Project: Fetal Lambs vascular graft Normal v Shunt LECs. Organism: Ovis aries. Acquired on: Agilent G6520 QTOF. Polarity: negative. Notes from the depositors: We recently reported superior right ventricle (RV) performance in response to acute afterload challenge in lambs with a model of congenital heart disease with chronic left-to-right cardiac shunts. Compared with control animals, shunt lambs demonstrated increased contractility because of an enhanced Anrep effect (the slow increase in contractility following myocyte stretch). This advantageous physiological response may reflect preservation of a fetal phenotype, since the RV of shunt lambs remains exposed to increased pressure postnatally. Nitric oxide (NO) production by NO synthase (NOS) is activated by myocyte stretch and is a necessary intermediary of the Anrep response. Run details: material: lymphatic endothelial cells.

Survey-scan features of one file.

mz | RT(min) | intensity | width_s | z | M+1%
115.075 | 1.52 | 1.6e3 | 17 | - | -
281.248 | 1.54 | 1.1e4 | 23 | - | -
217.003 | 1.54 | 5.1e3 | 23 | - | -
300.991 | 1.54 | 4.1e3 | 22 | 1 | 16
325.184 | 1.57 | 2.1e3 | 22 | - | -
305.217 | 1.57 | 1.8e3 | 19 | - | -
957.969 | 1.64 | 6.9e3 | 22 | 1 | 24
279.232 | 1.64 | 6.4e3 | 24 | - | -
201.112 | 1.64 | 1.7e3 | 22 | - | -
115.077 | 1.64 | 1.7e3 | 22 | - | -
978.979 | 1.64 | 1.7e3 | 22 | - | -
221.023 | 1.66 | 9.4e3 | 21 | - | -
59.014 | 1.66 | 4.3e3 | 22 | - | -
585.343 | 1.66 | 2.8e3 | 9 | - | -
336.327 | 1.67 | 7.8e3 | 9 | 1 | 26
157.123 | 1.67 | 4.7e3 | 23 | 1 | 15
417.320 | 1.67 | 3.5e3 | 7 | 1 | 24
242.176 | 1.67 | 2.8e3 | 9 | - | -
311.168 | 1.67 | 2.3e3 | 21 | - | -
171.138 | 1.69 | 2.4e3 | 26 | - | -
283.264 | 1.71 | 8.2e3 | 23 | - | -
1015.985 | 1.71 | 3.0e3 | 22 | - | -
304.987 | 1.71 | 2.3e3 | 20 | - | -
982.993 | 1.72 | 2.7e4 | 22 | 1 | 22
955.972 | 1.72 | 1.9e4 | 22 | 1 | 22
207.009 | 1.72 | 6.4e3 | 22 | - | -
982.020 | 1.77 | 1.6e4 | 58 | - | -
235.004 | 1.77 | 5.3e3 | 6 | - | -
254.899 | 1.77 | 1.6e3 | 22 | - | -
207.068 | 1.79 | 9.7e3 | 29 | - | -
175.043 | 1.81 | 2.7e4 | 31 | 1 | 13
172.957 | 1.81 | 8.0e3 | 23 | 1 | 9
233.045 | 1.81 | 2.5e3 | 31 | - | -
980.018 | 1.82 | 4.0e5 | 59 | 1 | 21
232.924 | 1.82 | 2.7e3 | 12 | - | -
178.978 | 1.82 | 2.4e3 | 14 | - | -
220.990 | 1.86 | 6.5e3 | 10 | - | -
154.947 | 1.87 | 6.9e3 | 19 | - | -
206.978 | 1.89 | 5.4e3 | 6 | - | -
966.001 | 1.91 | 1.6e5 | 18 | - | -
866.005 | 1.91 | 4.4e3 | 19 | - | -
122.967 | 1.91 | 3.1e3 | 16 | - | -
136.936 | 1.91 | 1.9e3 | 22 | - | -
188.940 | 1.92 | 2.1e3 | 13 | - | -
599.525 | 1.97 | 7.0e3 | 7 | - | -
571.496 | 1.97 | 4.2e3 | 7 | 1 | 50
626.546 | 1.97 | 4.1e3 | 8 | - | -
598.517 | 1.97 | 3.0e3 | 7 | - | -
433.297 | 1.99 | 4.2e3 | 15 | 1 | 25
627.555 | 1.99 | 4.0e3 | 7 | 1 | 37
601.527 | 1.99 | 2.7e3 | 6 | 1 | 30
623.573 | 2.01 | 8.5e3 | 10 | 1 | 47
192.994 | 2.01 | 4.1e3 | 46 | - | -
609.557 | 2.01 | 4.1e3 | 9 | 1 | 56
581.525 | 2.01 | 3.0e3 | 10 | 1 | 50
563.551 | 2.02 | 1.9e4 | 14 | 1 | 40
59.014 | 2.02 | 9.9e3 | 21 | - | -
595.541 | 2.02 | 6.2e3 | 10 | 1 | 41
880.021 | 2.02 | 5.5e3 | 59 | - | -
651.603 | 2.02 | 3.2e3 | 8 | 1 | 51
916.603 | 2.02 | 2.3e3 | 15 | - | -
412.342 | 2.02 | 2.2e3 | 15 | - | -
637.586 | 2.02 | 1.9e3 | 8 | - | -
417.321 | 2.04 | 1.3e4 | 15 | 1 | 24
591.582 | 2.04 | 7.0e3 | 13 | 1 | 48
426.358 | 2.04 | 5.3e3 | 15 | - | -
396.347 | 2.04 | 4.3e3 | 15 | - | -
396.842 | 2.04 | 1.9e3 | 13 | - | -
403.305 | 2.06 | 2.6e3 | 19 | 1 | 39
1175.776 | 2.06 | 1.9e3 | 12 | 1 | 75
186.973 | 2.06 | 1.8e3 | 17 | - | -
223.027 | 2.06 | 1.8e3 | 20 | - | -
535.520 | 2.07 | 1.4e4 | 14 | 1 | 40
366.337 | 2.07 | 9.1e3 | 16 | 1 | 26
389.290 | 2.07 | 4.0e3 | 15 | - | -
242.176 | 2.09 | 1.2e4 | 17 | - | -
207.066 | 2.09 | 4.1e3 | 21 | - | -
563.340 | 2.09 | 3.3e3 | 18 | 1 | 57
283.264 | 2.11 | 2.8e4 | 19 | 1 | 19
585.342 | 2.11 | 1.8e4 | 16 | 1 | 40
223.134 | 2.11 | 1.7e4 | 19 | 1 | 15
308.295 | 2.11 | 1.7e4 | 16 | 1 | 25
157.123 | 2.11 | 1.1e4 | 22 | 1 | 11
381.227 | 2.11 | 2.3e3 | 20 | - | -
394.366 | 2.11 | 1.6e3 | 15 | 1 | 40
336.327 | 2.12 | 2.7e5 | 16 | 1 | 24
334.311 | 2.12 | 4.5e3 | 15 | 1 | 26
915.599 | 2.12 | 3.4e3 | 15 | - | -
655.420 | 2.12 | 2.7e3 | 16 | 1 | 48
310.310 | 2.14 | 2.5e3 | 14 | - | -
271.007 | 2.14 | 1.8e3 | 7 | - | -
996.010 | 2.16 | 2.0e4 | 45 | 1 | 22
123.012 | 2.16 | 6.3e3 | 26 | - | -
193.027 | 2.16 | 3.1e3 | 9 | - | -
388.816 | 2.16 | 2.5e3 | 15 | - | -
352.854 | 2.16 | 2.1e3 | 22 | - | -
243.178 | 2.16 | 1.9e3 | 9 | - | -
390.812 | 2.16 | 1.8e3 | 17 | - | -
205.160 | 2.17 | 5.6e3 | 20 | - | -
386.818 | 2.17 | 2.2e3 | 18 | - | -
364.357 | 2.19 | 3.2e3 | 18 | - | -
354.853 | 2.19 | 2.1e3 | 17 | - | -
121.032 | 2.19 | 1.7e3 | 10 | - | -
367.346 | 2.21 | 2.1e3 | 8 | - | -
227.199 | 2.22 | 1.8e3 | 27 | - | -
221.023 | 2.24 | 9.0e3 | 19 | - | -
179.016 | 2.26 | 3.3e3 | 19 | - | -
1030.011 | 2.26 | 2.2e3 | 61 | - | -
207.009 | 2.27 | 6.2e3 | 22 | - | -
410.856 | 2.27 | 2.4e3 | 101 | - | -
249.016 | 2.29 | 4.2e3 | 17 | - | -
263.036 | 2.32 | 2.5e3 | 31 | - | -
240.969 | 2.34 | 1.0e4 | 468 | 1 | 9
201.025 | 2.37 | 1.0e4 | 33 | 1 | 22
408.861 | 2.37 | 2.0e3 | 65 | - | -
300.992 | 2.39 | 5.6e3 | 48 | 1 | 12
188.940 | 2.41 | 3.2e3 | 14 | - | -
156.952 | 2.42 | 1.9e3 | 6 | - | -
187.007 | 2.44 | 5.0e3 | 30 | - | -
302.988 | 2.44 | 3.2e3 | 153 | - | -
182.965 | 2.44 | 2.3e3 | 34 | - | -
233.044 | 2.44 | 2.0e3 | 22 | - | -
194.937 | 2.46 | 2.4e3 | 24 | - | -
254.902 | 2.46 | 2.2e3 | 25 | - | -
189.005 | 2.47 | 2.0e3 | 30 | - | -
295.228 | 2.47 | 1.7e3 | 13 | - | -
154.947 | 2.49 | 1.3e4 | 20 | - | -
361.011 | 2.49 | 2.2e3 | 28 | - | -
155.946 | 2.49 | 1.8e3 | 19 | - | -
196.875 | 2.49 | 1.6e3 | 14 | - | -
168.963 | 2.51 | 2.3e3 | 19 | - | -
172.958 | 2.52 | 1.6e4 | 20 | 1 | 11
186.973 | 2.52 | 5.0e3 | 17 | - | -
136.936 | 2.52 | 3.7e3 | 21 | - | -
116.959 | 2.52 | 2.7e3 | 11 | - | -
304.987 | 2.54 | 2.8e3 | 50 | - | -
286.980 | 2.54 | 1.8e3 | 10 | - | -
311.169 | 2.56 | 4.6e3 | 25 | - | -
297.243 | 2.56 | 2.2e3 | 23 | - | -
194.878 | 2.56 | 2.1e3 | 29 | - | -
994.031 | 2.56 | 2.1e3 | 28 | - | -
430.913 | 2.56 | 1.6e3 | 24 | - | -
188.007 | 2.57 | 2.3e3 | 27 | - | -
293.188 | 2.57 | 2.1e3 | 6 | - | -
297.152 | 2.57 | 2.1e3 | 26 | - | -
227.949 | 2.62 | 3.5e3 | 19 | 1 | 23
278.945 | 2.62 | 3.3e3 | 16 | - | -
220.921 | 2.62 | 2.2e3 | 22 | - | -
203.904 | 2.62 | 1.9e3 | 21 | - | -
434.899 | 2.62 | 1.8e3 | 12 | - | -
286.977 | 2.62 | 1.7e3 | 12 | - | -
281.248 | 2.64 | 2.4e4 | 26 | 1 | 21
279.232 | 2.64 | 1.4e4 | 26 | 1 | 20
1015.985 | 2.64 | 6.0e3 | 26 | 1 | 35
1031.978 | 2.64 | 4.5e3 | 33 | 1 | 35
867.003 | 2.64 | 3.1e3 | 25 | 1 | 23
882.997 | 2.64 | 2.6e3 | 27 | 1 | 34
295.231 | 2.64 | 2.5e3 | 19 | - | -
287.972 | 2.64 | 2.4e3 | 19 | - | -
171.102 | 2.64 | 2.3e3 | 26 | - | -
165.035 | 2.64 | 2.2e3 | 19 | - | -
192.881 | 2.64 | 2.0e3 | 30 | - | -
955.972 | 2.66 | 6.3e4 | 23 | 1 | 20
325.184 | 2.66 | 5.5e3 | 18 | 1 | 22
291.199 | 2.66 | 4.8e3 | 22 | 1 | 24
201.113 | 2.66 | 3.9e3 | 26 | - | -
276.947 | 2.66 | 3.5e3 | 26 | - | -
218.923 | 2.66 | 3.5e3 | 24 | - | -
277.195 | 2.66 | 3.0e3 | 13 | - | -
339.200 | 2.66 | 2.9e3 | 19 | - | -
129.091 | 2.66 | 2.2e3 | 33 | - | -
280.944 | 2.66 | 2.1e3 | 20 | - | -
279.049 | 2.66 | 2.0e3 | 12 | - | -
1008.029 | 2.66 | 1.9e3 | 28 | - | -
205.902 | 2.66 | 1.8e3 | 15 | - | -
151.055 | 2.67 | 2.0e5 | 11 | 1 | 4
966.998 | 2.67 | 1.2e5 | 24 | 1 | 20
982.992 | 2.67 | 7.2e4 | 25 | 1 | 20
119.036 | 2.67 | 5.8e4 | 28 | 1 | 8
121.044 | 2.67 | 2.6e4 | 11 | - | -
137.039 | 2.67 | 1.1e4 | 13 | - | -
179.048 | 2.67 | 6.7e3 | 8 | - | -
1072.058 | 2.67 | 6.3e3 | 10 | 1 | 25
305.217 | 2.67 | 5.3e3 | 25 | 1 | 23
116.928 | 2.67 | 5.1e3 | 13 | - | -
216.924 | 2.67 | 4.4e3 | 25 | - | -
319.230 | 2.67 | 3.9e3 | 23 | 1 | 23
293.067 | 2.67 | 3.7e3 | 8 | - | -
115.076 | 2.67 | 2.7e3 | 32 | - | -
855.977 | 2.67 | 2.6e3 | 24 | - | -
199.169 | 2.67 | 2.5e3 | 59 | - | -
727.993 | 2.67 | 2.1e3 | 43 | - | -
978.978 | 2.67 | 1.8e3 | 423 | - | -
432.906 | 2.67 | 1.7e3 | 30 | - | -
220.924 | 2.69 | 2.4e3 | 5 | - | -
232.926 | 2.69 | 1.8e3 | 13 | - | -
235.181 | 2.71 | 8.5e3 | 5 | - | -
236.178 | 2.71 | 2.3e3 | 3 | - | -
233.154 | 2.72 | 8.3e4 | 4 | 1 | 16
794.949 | 2.72 | 2.2e3 | 4 | - | -
744.953 | 2.74 | 1.8e3 | 5 | - | -
694.957 | 2.76 | 1.7e3 | 7 | - | -
254.900 | 2.81 | 1.7e3 | 34 | - | -
544.965 | 2.84 | 1.7e3 | 19 | - | -
179.014 | 2.89 | 3.9e3 | 282 | - | -
194.937 | 2.96 | 1.7e3 | 18 | - | -
194.895 | 3.11 | 1.8e3 | 14 | - | -
230.985 | 3.14 | 1.6e3 | 40 | - | -
193.032 | 3.17 | 2.3e3 | 20 | - | -
235.008 | 3.31 | 4.8e3 | 7 | - | -
421.226 | 3.34 | 1.1e4 | 13 | 1 | 26
193.034 | 3.34 | 2.0e3 | 16 | - | -
263.036 | 3.37 | 3.1e3 | 244 | - | -
182.964 | 3.37 | 1.8e3 | 222 | - | -
307.195 | 3.42 | 2.8e3 | 14 | - | -
293.181 | 3.46 | 4.0e3 | 17 | - | -
194.936 | 3.51 | 1.7e3 | 26 | - | -
202.987 | 3.52 | 1.7e3 | 25 | - | -
339.199 | 3.57 | 2.9e3 | 19 | 1 | 25
250.145 | 3.59 | 5.3e3 | 13 | 1 | 16
349.206 | 3.59 | 2.4e3 | 16 | - | -
253.083 | 3.64 | 7.4e3 | 11 | 1 | 16
217.002 | 3.66 | 5.3e3 | 434 | - | -
325.184 | 3.67 | 8.1e3 | 20 | - | -
248.974 | 3.69 | 2.6e4 | 78 | - | -
187.006 | 3.72 | 2.1e3 | 27 | - | -
193.036 | 3.72 | 2.1e3 | 12 | - | -
326.188 | 3.74 | 1.7e3 | 17 | - | -
265.147 | 3.76 | 3.9e3 | 25 | - | -
233.044 | 3.76 | 2.0e3 | 122 | - | -
339.326 | 3.81 | 2.5e3 | 22 | - | -
311.168 | 3.82 | 6.3e3 | 20 | 1 | 24
276.947 | 3.82 | 1.7e3 | 49 | - | -
239.066 | 3.86 | 2.2e3 | 12 | - | -
192.882 | 3.86 | 1.7e3 | 38 | - | -
202.987 | 3.89 | 1.7e3 | 12 | - | -
311.295 | 3.91 | 8.8e3 | 24 | - | -
297.153 | 3.94 | 2.2e3 | 23 | - | -
193.034 | 3.96 | 2.4e3 | 19 | - | -
312.298 | 3.97 | 2.5e3 | 22 | - | -
304.988 | 3.97 | 1.7e3 | 75 | - | -
235.008 | 4.02 | 5.1e3 | 62 | - | -
297.275 | 4.06 | 2.4e3 | 17 | - | -
365.268 | 4.06 | 1.8e3 | 12 | - | -
410.853 | 4.06 | 1.7e3 | 137 | 1 | 28
285.100 | 4.11 | 1.7e3 | 8 | - | -
187.097 | 4.14 | 1.6e3 | 9 | - | -
187.009 | 4.16 | 1.7e3 | 39 | - | -
379.251 | 4.22 | 5.9e3 | 26 | - | -
283.265 | 4.24 | 4.4e5 | 26 | 1 | 19
251.096 | 4.24 | 8.7e3 | 24 | - | -
202.986 | 4.24 | 1.9e3 | 36 | - | -
380.253 | 4.27 | 1.8e3 | 24 | - | -
270.252 | 4.29 | 2.2e3 | 32 | - | -
187.098 | 4.29 | 2.0e3 | 19 | - | -
199.168 | 4.31 | 1.8e3 | 8 | - | -
171.102 | 4.34 | 2.8e3 | 33 | - | -
269.248 | 4.39 | 1.0e4 | 30 | - | -
305.218 | 4.42 | 1.8e3 | 74 | - | -
193.035 | 4.51 | 2.0e3 | 6 | - | -
295.228 | 4.51 | 1.7e3 | 38 | - | -
255.233 | 4.54 | 2.8e5 | 30 | 1 | 17
351.222 | 4.54 | 4.0e3 | 28 | 1 | 31
257.239 | 4.59 | 5.4e3 | 31 | 1 | 16
235.009 | 4.62 | 4.7e3 | 10 | - | -
241.217 | 4.71 | 8.9e3 | 32 | 1 | 20
171.135 | 4.74 | 2.4e3 | 9 | - | -
297.243 | 4.76 | 2.7e3 | 38 | - | -
193.033 | 4.77 | 2.4e3 | 13 | - | -
228.205 | 4.81 | 4.0e3 | 30 | - | -
213.186 | 4.89 | 2.0e3 | 10 | - | -
291.198 | 4.89 | 1.8e3 | 15 | - | -
305.221 | 4.89 | 1.8e3 | 16 | - | -
311.172 | 4.89 | 1.8e3 | 8 | - | -
227.201 | 4.92 | 2.3e4 | 34 | - | -
121.032 | 4.94 | 1.6e3 | 58 | - | -
194.937 | 4.96 | 1.8e3 | 58 | - | -
194.883 | 4.96 | 1.7e3 | 18 | - | -
313.217 | 4.99 | 2.2e4 | 30 | 1 | 26
303.232 | 5.02 | 1.4e4 | 28 | 1 | 25
302.220 | 5.04 | 2.4e3 | 38 | - | -
305.224 | 5.04 | 1.8e3 | 14 | - | -
213.186 | 5.06 | 2.6e3 | 23 | - | -
311.179 | 5.09 | 1.7e3 | 14 | - | -
301.216 | 5.12 | 9.9e3 | 52 | - | -
135.969 | 5.16 | 1.7e3 | 8 | - | -
299.201 | 5.19 | 2.6e4 | 33 | - | -
233.045 | 5.19 | 2.0e3 | 63 | - | -
300.205 | 5.27 | 6.7e3 | 32 | - | -
277.185 | 5.31 | 2.2e3 | 11 | - | -
311.189 | 5.31 | 1.7e3 | 18 | - | -
199.170 | 5.34 | 6.4e3 | 41 | 1 | 16
254.901 | 5.37 | 1.7e3 | 99 | - | -
248.974 | 5.39 | 2.7e4 | 133 | - | -
297.183 | 5.39 | 1.7e3 | 20 | - | -
256.236 | 5.42 | 2.6e3 | 303 | - | -
285.186 | 5.54 | 1.8e3 | 28 | - | -
232.923 | 5.61 | 1.8e3 | 75 | - | -
235.007 | 5.62 | 6.0e3 | 111 | - | -
121.031 | 5.66 | 1.6e3 | 49 | - | -
135.971 | 5.74 | 2.1e3 | 131 | - | -
305.218 | 5.81 | 1.6e3 | 38 | - | -
311.169 | 5.87 | 2.1e3 | 83 | - | -
325.186 | 5.89 | 1.9e3 | 67 | - | -
232.925 | 5.97 | 1.7e3 | 22 | - | -
202.986 | 6.05 | 1.7e3 | 31 | - | -
193.032 | 6.07 | 2.4e3 | 12 | - | -
232.926 | 6.29 | 1.9e3 | 37 | - | -
305.217 | 6.39 | 1.8e3 | 67 | - | -
121.031 | 6.42 | 1.7e3 | 37 | - | -
193.033 | 6.45 | 2.1e3 | 10 | - | -
199.170 | 6.54 | 1.8e3 | 48 | - | -
235.008 | 6.57 | 5.1e3 | 38 | - | -
227.201 | 6.57 | 2.3e3 | 51 | - | -
276.949 | 6.59 | 1.7e3 | 53 | - | -
202.987 | 6.60 | 1.7e3 | 11 | - | -
171.138 | 6.67 | 4.4e3 | 132 | - | -
194.888 | 6.72 | 1.6e3 | 7 | - | -
193.037 | 6.79 | 2.2e3 | 9 | - | -
232.923 | 6.82 | 1.9e3 | 27 | - | -
157.123 | 6.89 | 8.7e3 | 64 | - | -
202.986 | 6.89 | 1.8e3 | 8 | - | -
325.185 | 6.94 | 2.3e3 | 137 | - | -
249.011 | 6.97 | 8.6e3 | 8 | - | -
319.230 | 6.99 | 1.8e3 | 169 | - | -
244.966 | 7.02 | 4.6e3 | 462 | - | -
193.032 | 7.02 | 2.4e3 | 5 | - | -
233.046 | 7.05 | 2.3e3 | 136 | - | -
176.045 | 7.07 | 2.7e3 | 367 | - | -
248.975 | 7.10 | 2.0e4 | 17 | - | -
202.988 | 7.14 | 2.0e3 | 6 | - | -
249.975 | 7.15 | 1.6e3 | 84 | - | -
285.101 | 7.17 | 1.7e3 | 30 | - | -
207.009 | 7.20 | 7.3e3 | 424 | - | -
194.912 | 7.22 | 1.8e3 | 6 | - | -
143.107 | 7.24 | 6.3e3 | 27 | 1 | 12
254.903 | 7.25 | 1.6e3 | 7 | - | -
193.034 | 7.27 | 2.5e3 | 13 | - | -
136.937 | 7.34 | 2.1e3 | 165 | - | -
958.971 | 7.35 | 1.7e3 | 307 | - | -
304.987 | 7.37 | 2.0e3 | 187 | - | -
201.113 | 7.39 | 1.8e3 | 129 | - | -
216.924 | 7.40 | 1.7e3 | 126 | - | -
265.145 | 7.42 | 2.1e3 | 5 | - | -
305.216 | 7.42 | 2.0e3 | 64 | - | -
208.070 | 7.42 | 1.6e3 | 36 | - | -
175.043 | 7.44 | 1.8e4 | 475 | - | -
194.937 | 7.44 | 2.0e3 | 29 | - | -
248.973 | 7.45 | 2.2e4 | 325 | - | -
1015.987 | 7.45 | 2.4e3 | 193 | - | -
265.149 | 7.45 | 1.8e3 | 17 | - | -
194.891 | 7.45 | 1.7e3 | 5 | - | -
291.199 | 7.49 | 1.8e3 | 203 | - | -
311.169 | 7.50 | 1.9e3 | 98 | - | -
179.013 | 7.52 | 3.9e3 | 123 | - | -
129.091 | 7.54 | 3.1e3 | 17 | 1 | 16
199.169 | 7.54 | 1.9e3 | 116 | - | -
276.946 | 7.54 | 1.9e3 | 34 | - | -
187.007 | 7.59 | 2.1e3 | 30 | - | -
207.068 | 7.60 | 9.9e3 | 443 | - | -
282.251 | 7.60 | 2.6e3 | 32 | - | -
265.148 | 7.62 | 1.8e3 | 70 | - | -
254.901 | 7.64 | 1.7e3 | 122 | - | -
276.947 | 7.65 | 2.0e3 | 18 | - | -
182.964 | 7.65 | 1.8e3 | 174 | - | -
300.991 | 7.67 | 4.3e3 | 376 | 1 | 15
969.002 | 7.67 | 1.7e3 | 273 | - | -
193.032 | 7.69 | 2.5e3 | 23 | - | -
115.076 | 7.72 | 4.6e3 | 12 | - | -
410.855 | 7.77 | 2.0e3 | 131 | - | -
221.023 | 7.79 | 9.6e3 | 387 | - | -
242.176 | 7.82 | 1.7e4 | 11 | 1 | 17
187.008 | 7.82 | 1.7e3 | 56 | - | -
233.043 | 7.89 | 2.0e3 | 7 | - | -
302.989 | 7.97 | 2.3e3 | 21 | - | -
228.164 | 8.04 | 1.6e3 | 6 | - | -
263.036 | 8.05 | 3.2e3 | 135 | - | -
192.993 | 8.07 | 3.7e3 | 332 | - | -
304.988 | 8.17 | 1.6e3 | 74 | - | -
202.988 | 8.19 | 1.7e3 | 8 | - | -
323.012 | 8.20 | 1.6e3 | 24 | - | -
121.029 | 8.24 | 7.6e3 | 14 | 1 | 14
325.184 | 8.27 | 1.9e3 | 92 | - | -
302.988 | 8.30 | 1.9e3 | 69 | - | -
188.940 | 8.45 | 1.7e3 | 28 | - | -
233.045 | 8.55 | 2.1e3 | 44 | - | -
192.993 | 8.75 | 3.8e3 | 14 | - | -
227.201 | 8.80 | 1.7e3 | 214 | - | -
121.030 | 9.04 | 1.6e3 | 88 | - | -
188.941 | 9.05 | 1.9e3 | 31 | - | -
235.006 | 9.17 | 7.1e3 | 217 | - | -
232.925 | 9.20 | 2.3e3 | 51 | - | -
192.999 | 9.22 | 4.4e3 | 30 | - | -
1030.012 | 9.25 | 2.6e3 | 539 | - | -
263.036 | 9.34 | 2.1e3 | 33 | - | -
706.994 | 9.34 | 1.7e3 | 174 | - | -
221.013 | 9.40 | 8.0e3 | 9 | - | -
178.976 | 9.44 | 1.8e3 | 6 | - | -
192.995 | 9.50 | 4.7e3 | 246 | - | -
188.944 | 9.52 | 1.7e3 | 20 | - | -
